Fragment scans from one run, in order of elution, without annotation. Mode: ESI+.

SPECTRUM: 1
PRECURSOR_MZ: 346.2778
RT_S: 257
peak|m/z (Th)|Intensity
1|123.0659|11
2|124.0769|100
3|125.0810|7
4|136.0770|6
5|138.0552|8
6|152.0731|36
7|300.2693|6
8|318.2819|8
9|328.2675|7
10|346.2759|66
$$$$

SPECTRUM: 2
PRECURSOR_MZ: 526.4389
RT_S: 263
peak|m/z (Th)|Intensity
1|89.0585|42
2|120.0523|8
3|133.0863|30
4|134.0908|8
5|177.0946|8
6|200.1530|11
7|317.1341|9
8|327.2068|100
9|328.2074|8
10|402.7316|7
$$$$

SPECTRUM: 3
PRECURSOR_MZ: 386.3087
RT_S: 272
peak|m/z (Th)|Intensity
1|163.0995|15
2|164.1080|55
3|165.1125|6
4|176.1098|3
5|178.0857|6
6|192.1024|16
7|193.1051|4
8|358.3108|25
9|359.3078|5
10|386.3070|100
$$$$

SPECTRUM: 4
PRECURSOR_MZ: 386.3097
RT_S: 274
peak|m/z (Th)|Intensity
1|80.0007|11
2|111.0454|8
3|119.0923|10
4|150.0971|11
5|164.1079|74
6|192.1044|9
7|193.1059|13
8|358.3034|11
9|359.3282|9
10|386.3049|100
$$$$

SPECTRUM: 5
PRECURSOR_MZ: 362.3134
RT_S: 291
peak|m/z (Th)|Intensity
1|79.0215|38
2|81.0709|6
3|95.0847|5
4|102.0889|7
5|110.0337|5
6|123.0684|5
7|262.7251|6
8|280.0801|5
9|284.2964|100
10|285.2961|29
$$$$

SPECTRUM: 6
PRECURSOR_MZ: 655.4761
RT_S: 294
peak|m/z (Th)|Intensity
1|339.1214|16
2|339.2297|100
3|340.1336|2
4|340.2361|15
5|340.3938|4
$$$$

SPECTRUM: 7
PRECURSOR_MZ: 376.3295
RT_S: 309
peak|m/z (Th)|Intensity
1|79.0214|100
2|198.1216|4
3|298.3094|79
4|299.3092|20
5|316.3200|5
$$$$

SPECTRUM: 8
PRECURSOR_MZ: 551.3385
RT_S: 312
peak|m/z (Th)|Intensity
1|249.0687|54
2|250.0682|5
3|305.1300|63
4|306.1339|5
5|361.1947|100
6|362.1986|9
7|417.2564|38
8|418.2621|15
9|473.3187|50
10|474.3171|19
$$$$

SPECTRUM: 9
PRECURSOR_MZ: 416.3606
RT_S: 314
peak|m/z (Th)|Intensity
1|79.0216|100
2|83.0848|5
3|97.1041|10
4|111.1175|7
5|114.0935|8
6|142.1261|7
7|303.3103|11
8|321.3129|18
9|338.3424|65
10|339.3452|10
$$$$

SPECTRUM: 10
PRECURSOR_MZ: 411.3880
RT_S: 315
peak|m/z (Th)|Intensity
1|81.0714|94
2|85.0985|64
3|109.1023|100
4|119.9743|50
5|268.1542|36
6|283.0930|48
7|299.2283|40
8|317.1773|41
9|322.3086|37
10|406.6642|39
$$$$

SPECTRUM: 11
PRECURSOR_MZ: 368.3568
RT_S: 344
peak|m/z (Th)|Intensity
1|101.0593|6
2|190.9821|6
3|250.0331|6
4|269.3066|9
5|282.3192|100
6|283.3189|22
7|284.3221|6
8|308.3260|6
9|326.3430|24
10|330.0310|6
$$$$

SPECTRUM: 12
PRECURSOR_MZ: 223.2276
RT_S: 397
peak|m/z (Th)|Intensity
1|91.0549|43
2|94.0772|18
3|105.0503|21
4|106.0456|13
5|106.0720|13
6|108.0902|28
7|122.1034|14
8|149.1324|23
9|150.1361|100
10|206.1995|22
$$$$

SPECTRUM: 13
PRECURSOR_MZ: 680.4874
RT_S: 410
peak|m/z (Th)|Intensity
1|327.0787|17
2|383.1394|31
3|439.2002|40
4|495.2653|94
5|496.2655|20
6|551.3253|46
7|607.3898|62
8|608.3887|18
9|663.4514|100
10|664.4534|35
$$$$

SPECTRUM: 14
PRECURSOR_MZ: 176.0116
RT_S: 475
peak|m/z (Th)|Intensity
1|76.9999|14
2|86.0057|35
3|86.9945|15
4|95.0099|100
5|104.0151|30
6|107.0011|12
7|116.0072|31
8|116.9982|4
9|125.0118|12
10|146.0103|11
$$$$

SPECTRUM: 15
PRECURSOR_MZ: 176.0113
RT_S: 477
peak|m/z (Th)|Intensity
1|76.9999|16
2|86.0052|62
3|86.9962|7
4|95.0107|100
5|96.0068|20
6|104.0158|37
7|116.0071|45
8|117.0035|8
9|125.0115|16
10|146.0089|16
$$$$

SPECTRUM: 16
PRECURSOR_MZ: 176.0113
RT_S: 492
peak|m/z (Th)|Intensity
1|86.0036|37
2|86.9920|12
3|95.0091|100
4|95.1215|4
5|104.0151|34
6|105.0166|4
7|107.0015|3
8|116.0056|20
9|125.0114|3
10|146.0082|4
$$$$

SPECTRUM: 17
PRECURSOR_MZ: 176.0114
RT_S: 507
peak|m/z (Th)|Intensity
1|76.9983|9
2|86.0049|35
3|95.0096|100
4|95.9969|8
5|104.0139|44
6|116.0056|23
7|125.0111|9
8|146.0104|6
9|152.9533|6
10|154.9738|7
$$$$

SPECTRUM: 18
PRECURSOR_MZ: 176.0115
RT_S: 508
peak|m/z (Th)|Intensity
1|74.0067|5
2|77.9859|8
3|86.0036|20
4|86.9911|7
5|95.0098|100
6|95.9960|7
7|104.0150|51
8|107.0005|11
9|116.0055|10
10|146.0081|6
$$$$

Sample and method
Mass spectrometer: Maxis II HD Bruker q-TOF
Run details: run type: standard; material: (E)-1-(1,3,6,8-tetramethoxynaphthalen-2-yl)but-2-en-1-one
Study: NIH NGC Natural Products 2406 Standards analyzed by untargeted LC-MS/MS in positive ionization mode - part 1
